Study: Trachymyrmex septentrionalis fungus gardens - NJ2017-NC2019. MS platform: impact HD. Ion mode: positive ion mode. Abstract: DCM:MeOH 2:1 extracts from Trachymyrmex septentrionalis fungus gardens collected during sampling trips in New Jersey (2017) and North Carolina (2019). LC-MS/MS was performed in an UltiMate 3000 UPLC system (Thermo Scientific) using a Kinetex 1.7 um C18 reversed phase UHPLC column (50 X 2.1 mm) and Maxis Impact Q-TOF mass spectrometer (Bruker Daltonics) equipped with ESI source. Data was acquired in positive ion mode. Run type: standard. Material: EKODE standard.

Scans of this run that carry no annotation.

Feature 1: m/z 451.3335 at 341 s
- ++++ (> 70 %): 451.3340
- ++ (10–30 %): 433.3190 434.3258
- + (≤ 10 %): 411.2670 435.3043 375.2456

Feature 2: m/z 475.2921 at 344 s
- ++++ (> 70 %): 251.0305 307.0962 363.1627
- ++ (10–30 %): 308.0990 252.0376 364.1634
- + (≤ 10 %): 419.2304 420.2301

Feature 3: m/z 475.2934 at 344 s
- ++++ (> 70 %): 307.0977 251.0318
- +++ (30–70 %): 363.1622
- ++ (10–30 %): 364.1624 308.1006 252.0325
- + (≤ 10 %): 419.2267 381.1764 269.0435

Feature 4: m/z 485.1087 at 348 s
- ++++ (> 70 %): 485.1073
- + (≤ 10 %): 301.0374 225.0405

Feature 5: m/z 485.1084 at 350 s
- ++++ (> 70 %): 485.1077
- + (≤ 10 %): 301.0477 449.3194 311.2426 225.0450 283.2532

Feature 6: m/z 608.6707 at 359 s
- ++++ (> 70 %): 608.6691
- ++ (10–30 %): 296.3164 352.3856
- + (≤ 10 %): 590.6505 353.3864 300.3137 325.2592 591.6577 297.3232

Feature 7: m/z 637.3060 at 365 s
- ++++ (> 70 %): 581.2418
- +++ (30–70 %): 525.1765 582.2443 637.3047 337.0143
- ++ (10–30 %): 393.0798 526.1827
- + (≤ 10 %): 469.1154 583.2504 147.0901 394.0839 239.0281 338.0166

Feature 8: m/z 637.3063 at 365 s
- ++++ (> 70 %): 581.2417
- +++ (30–70 %): 525.1786 337.0142 393.0794 582.2445
- ++ (10–30 %): 637.3038 526.1807
- + (≤ 10 %): 147.0896 469.1158 394.0830 583.2468 338.0156 295.0961 239.0266 470.1135 527.1855

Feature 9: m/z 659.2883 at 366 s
- ++++ (> 70 %): 659.2879
- + (≤ 10 %): 582.2504

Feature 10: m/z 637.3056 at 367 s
- ++++ (> 70 %): 581.2423
- +++ (30–70 %): 393.0788 525.1774 337.0125 582.2455
- ++ (10–30 %): 637.3079 526.1822
- + (≤ 10 %): 469.1142 147.0900 583.2503 239.0289 338.0146 394.0829 295.0955 227.0259 411.0934

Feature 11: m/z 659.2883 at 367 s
- ++++ (> 70 %): 659.2883
- + (≤ 10 %): 659.1942

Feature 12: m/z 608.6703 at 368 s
- ++++ (> 70 %): 608.6702
- ++ (10–30 %): 296.3181 352.3832
- + (≤ 10 %): 590.6533 297.3204 591.6672 300.3145 353.3901 356.3837 455.3123 456.3096 338.3716 301.3184 606.6569 324.3553 282.2975

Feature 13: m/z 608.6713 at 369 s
- ++++ (> 70 %): 608.6705
- ++ (10–30 %): 296.3175 352.3839
- + (≤ 10 %): 353.3844 590.6564 356.3770 297.3185 513.3514 300.3168 324.3562 591.6631 456.3111 606.6940

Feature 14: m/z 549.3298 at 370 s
- ++++ (> 70 %): 513.3530
- +++ (30–70 %): 514.3574
- + (≤ 10 %): 547.3587 546.4886 393.2437 495.3421 515.3555 455.2982 433.3282 293.1989 457.2084 355.0602

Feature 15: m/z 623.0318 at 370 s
- ++++ (> 70 %): 623.0319 540.0033
- ++ (10–30 %): 558.0145 477.9852 393.9629 475.9896 455.9812 413.9702 415.9655 541.0067
- + (≤ 10 %): 331.9431 351.9492 289.9285 457.9766 478.9865 269.9238 125.9626 373.9574 353.9451

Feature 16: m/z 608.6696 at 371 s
- ++++ (> 70 %): 608.6714
- ++ (10–30 %): 296.3175 352.3845
- + (≤ 10 %): 590.6609 353.3896 591.6697 606.6846 514.3561 356.3799 513.3501 354.3888 95.0519

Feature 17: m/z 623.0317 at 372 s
- ++++ (> 70 %): 623.0322 540.0036
- +++ (30–70 %): 477.9851
- ++ (10–30 %): 558.0144 475.9892 393.9624 455.9818 413.9696 415.9661 541.0070 331.9433
- + (≤ 10 %): 351.9498 457.9783 289.9286 373.9547 333.9377 395.9581 269.9219 290.9139 329.9467 353.9442 287.9355 291.9243 311.9353 478.9816 559.0197

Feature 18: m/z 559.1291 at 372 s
- ++++ (> 70 %): 559.1293
- + (≤ 10 %): 357.0587 223.0455 224.0488 225.0438 301.0482 299.0478 356.0612 355.0627 227.0211 358.0523 226.0293 284.9977 286.0008 300.0510 359.0548 301.1944 302.0500 286.9923 267.9894 302.2076

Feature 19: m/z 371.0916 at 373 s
- ++++ (> 70 %): 284.9942
- +++ (30–70 %): 266.9835 299.0485 286.9976
- ++ (10–30 %): 368.4201 268.9630 285.9956 73.0084 167.0311 283.0182 303.0026 149.0174 150.9999 300.0502 281.0349
- + (≤ 10 %): 355.0645 91.0252 301.0445 269.9718 356.0585

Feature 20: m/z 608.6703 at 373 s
- ++++ (> 70 %): 608.6688
- ++ (10–30 %): 296.3186 352.3845
- + (≤ 10 %): 590.6584 297.3197 591.6625 353.3871 606.3932 338.3687 606.6488 300.3144 605.4324 324.3468 283.2514 513.3514 575.4376

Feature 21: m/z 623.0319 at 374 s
- ++++ (> 70 %): 623.0316 540.0034
- +++ (30–70 %): 477.9848
- ++ (10–30 %): 558.0143 475.9896 455.9821 393.9636 413.9701 415.9665 331.9430 541.0057
- + (≤ 10 %): 351.9490 289.9308 457.9769 269.9208 353.9453 373.9569 395.9584 478.9796 309.9412 290.9136

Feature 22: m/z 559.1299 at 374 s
- ++++ (> 70 %): 559.1281
- ++ (10–30 %): 357.0565
- + (≤ 10 %): 225.0394 301.0461 223.0435 286.9950 299.0461 224.0453 355.0563 356.0585 300.0549 358.0582 207.0114 301.2003 284.9939 268.9808 227.0223 283.0364 283.2441 373.1014 302.0460 359.0591 226.0371 226.9995 285.9955 102.0343

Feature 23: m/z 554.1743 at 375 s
- ++++ (> 70 %): 355.0592 223.0450 299.0480
- +++ (30–70 %): 225.0240 284.9967 356.0613
- ++ (10–30 %): 357.0562 300.0500 224.0457 281.0389 266.9824 515.3674 73.0088 372.0937 371.0877
- + (≤ 10 %): 285.9967 303.0066 207.0117 301.0488 286.9924 282.0388 91.0239 267.9848 226.0228 373.0694 297.0681 227.0224 301.1987

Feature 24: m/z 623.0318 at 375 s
- ++++ (> 70 %): 623.0314 540.0038
- +++ (30–70 %): 477.9850
- ++ (10–30 %): 558.0143 393.9627 475.9905 455.9824 413.9684 331.9427 415.9671
- + (≤ 10 %): 541.0077 351.9515 289.9305 457.9789 395.9588 269.9226 333.9379 353.9459 373.9552

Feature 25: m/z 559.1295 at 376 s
- ++++ (> 70 %): 559.1284
- + (≤ 10 %): 357.0569 223.0464 286.9929 300.0486 301.0428 225.0286 227.0204 226.0308 299.0524 133.0549 224.0476 373.0953 73.0088 285.9961 557.3450 358.0602 359.0563 387.2449

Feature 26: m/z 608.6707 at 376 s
- ++++ (> 70 %): 608.6708
- ++ (10–30 %): 296.3196 352.3849 606.3949
- + (≤ 10 %): 606.8953 590.6569 353.3883 297.3244 300.3159 573.4052 591.6548 324.3498 356.3881 606.3055

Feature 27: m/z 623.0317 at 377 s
- ++++ (> 70 %): 623.0322 540.0040
- +++ (30–70 %): 477.9849 558.0152
- ++ (10–30 %): 393.9631 455.9825 475.9894 413.9699 415.9662 541.0059 331.9430
- + (≤ 10 %): 351.9511 289.9295 290.9147 457.9785 269.9218 353.9451 478.9835 291.9252 125.9627 329.9471 311.9340 333.9405 391.9681

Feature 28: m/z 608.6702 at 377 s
- ++++ (> 70 %): 608.6726
- ++ (10–30 %): 296.3187 352.3843
- + (≤ 10 %): 606.3923 606.8904 353.3894 297.3215 590.6595 300.3111 591.6636 356.3824 573.4042 606.6967 606.6573 282.3101 309.2654 592.6638 338.3673

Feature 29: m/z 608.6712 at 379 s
- ++++ (> 70 %): 608.6702
- ++ (10–30 %): 296.3178 352.3851
- + (≤ 10 %): 297.3226 590.6634 353.3869 606.3940 591.6633 356.3787 300.3141 338.3678 324.3536 606.6525 606.7021 573.4237 606.8994 282.3013

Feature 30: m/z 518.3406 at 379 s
- ++++ (> 70 %): 518.3397
- ++ (10–30 %): 515.3859 516.3940
- + (≤ 10 %): 299.0454 491.1138

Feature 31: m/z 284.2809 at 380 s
- ++++ (> 70 %): 284.2810
- ++ (10–30 %): 88.0392
- + (≤ 10 %): 102.0586 158.1275 81.0329 149.1067

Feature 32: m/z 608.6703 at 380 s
- ++++ (> 70 %): 608.6703
- ++ (10–30 %): 296.3181 352.3843
- + (≤ 10 %): 590.6567 353.3850 591.6633 297.3215 356.3797 300.3138 338.3663 574.4168 301.3133 324.3498

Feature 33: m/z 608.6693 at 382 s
- ++++ (> 70 %): 608.6696
- ++ (10–30 %): 296.3186 352.3849
- + (≤ 10 %): 590.6567 353.3864 297.3196 300.3139 591.6631 356.3770 298.3224 606.6573 338.3744 592.6665 324.3484 164.9014

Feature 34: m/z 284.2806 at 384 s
- ++++ (> 70 %): 284.2813
- ++ (10–30 %): 102.0579
- + (≤ 10 %): 130.0914 88.0401

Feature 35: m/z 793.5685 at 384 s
- ++++ (> 70 %): 793.5673
- + (≤ 10 %): 437.1878 438.1877 80.9134 81.0337

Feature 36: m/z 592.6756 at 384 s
- ++++ (> 70 %): 592.6753
- + (≤ 10 %): 590.6615 210.1335 163.1255 284.3267

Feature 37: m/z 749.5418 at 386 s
- ++++ (> 70 %): 749.5393

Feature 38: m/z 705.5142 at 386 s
- ++++ (> 70 %): 705.5156
- + (≤ 10 %): 184.0531 381.2896

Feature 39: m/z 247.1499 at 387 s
- ++++ (> 70 %): 124.0579
- ++ (10–30 %): 148.0598 165.0884 125.0590
- + (≤ 10 %): 107.0293 149.0641 189.0894 83.0258

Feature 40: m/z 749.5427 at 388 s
- ++++ (> 70 %): 749.5399
- + (≤ 10 %): 749.3813

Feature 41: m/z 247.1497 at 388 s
- ++++ (> 70 %): 124.0574
- ++ (10–30 %): 148.0609 165.0901
- + (≤ 10 %): 107.0277 125.0593 149.0599 83.0251

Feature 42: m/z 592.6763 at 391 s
- ++++ (> 70 %): 592.6756
- + (≤ 10 %): 310.2982 547.2742 225.0937

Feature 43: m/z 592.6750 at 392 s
- ++++ (> 70 %): 592.6751
- + (≤ 10 %): 310.2997 239.0753 355.0593 340.3469 285.0046 311.2764

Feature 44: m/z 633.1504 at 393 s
- ++++ (> 70 %): 633.1499
- ++ (10–30 %): 357.0584
- + (≤ 10 %): 355.0581 285.9944 223.0457 301.0520 225.0269 324.3487 352.3810 356.0610 358.0574 300.0501 618.6937 299.0474 286.9934 224.0473 285.0006 227.0204 380.4115 73.0097 373.0901 359.0186 341.0079 371.0922 343.0134 361.0122 123.0124 356.3775

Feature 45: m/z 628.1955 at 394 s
- ++++ (> 70 %): 355.0606
- +++ (30–70 %): 299.0480 223.0456 284.9953 359.0190
- ++ (10–30 %): 357.0567 356.0602 371.0922 225.0255 281.0380 625.0360 300.0502 266.9851 224.0447
- + (≤ 10 %): 372.0929 297.0721 360.0217 73.0088 285.9959 373.0836 167.0319 341.0089 429.0811 149.0186 358.0614 286.9958 430.0842 445.1071

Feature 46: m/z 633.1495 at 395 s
- ++++ (> 70 %): 633.1506
- ++ (10–30 %): 357.0578
- + (≤ 10 %): 355.0580 356.0612 299.0494 301.0478 286.9928 284.9947 223.0456 224.0457 358.0624 225.0244 352.3859 300.0485 373.0887 225.0414 285.9984 359.0590 372.0939 227.0226 361.0204 324.3495 359.0222 268.9842 266.9812 73.0094 431.0844 618.6970

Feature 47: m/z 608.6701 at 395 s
- ++++ (> 70 %): 608.6693
- ++ (10–30 %): 296.3190 352.3853 355.0610
- + (≤ 10 %): 284.9964 590.6602 297.3239 353.3883 359.0214 223.0445 371.0920 299.0488 591.6626 356.0616 606.6512 356.3788 285.9952 300.3094 225.0242 357.0576 341.0042 73.0090 167.0315 303.0084 373.0753 266.9843 281.0388 429.0858

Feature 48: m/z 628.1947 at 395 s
- ++++ (> 70 %): 355.0600
- +++ (30–70 %): 223.0439 299.0497 356.0601 284.9963
- ++ (10–30 %): 359.0177 225.0241 371.0915 357.0602 281.0372 285.9957 224.0476 266.9841 73.0079
- + (≤ 10 %): 300.0487 341.0081 167.0319 360.0146 429.0805 373.0793 372.0913 149.0188 297.0675 286.9942 91.0226 301.0474 361.0163 226.0271

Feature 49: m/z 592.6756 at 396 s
- ++++ (> 70 %): 592.6749
- + (≤ 10 %): 355.0637 299.0491 239.0755 284.9934 356.0595 167.0318 357.0566 221.0701 340.3860 149.0169 210.1279 286.9947 266.9826 281.0385 344.9625 284.3168 310.2991 400.9725 137.1078 283.2462 283.0160 418.9884 193.0667

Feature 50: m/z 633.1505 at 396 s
- ++++ (> 70 %): 633.1502
- ++ (10–30 %): 357.0593
- + (≤ 10 %): 355.0598 299.0488 223.0457 301.0460 356.0613 358.0569 361.0185 225.0240 352.3825 286.9915 284.9951 300.0488 285.9958 324.3507 225.0414 224.0442 359.0192 227.0234 266.9839 373.0912 360.0167 343.0080 302.0523 374.0846 431.0802 372.0937

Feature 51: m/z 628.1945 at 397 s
- ++++ (> 70 %): 355.0601
- +++ (30–70 %): 223.0447 299.0483 284.9953 356.0605
- ++ (10–30 %): 359.0198 357.0578 225.0262 371.0925 300.0505 429.0839 266.9849
- + (≤ 10 %): 285.9980 224.0470 281.0395 360.0213 167.0337 297.0686 341.0075 73.0080 301.0464 361.0213 207.0137 267.9839 625.0372 373.0855 286.9941 149.0204
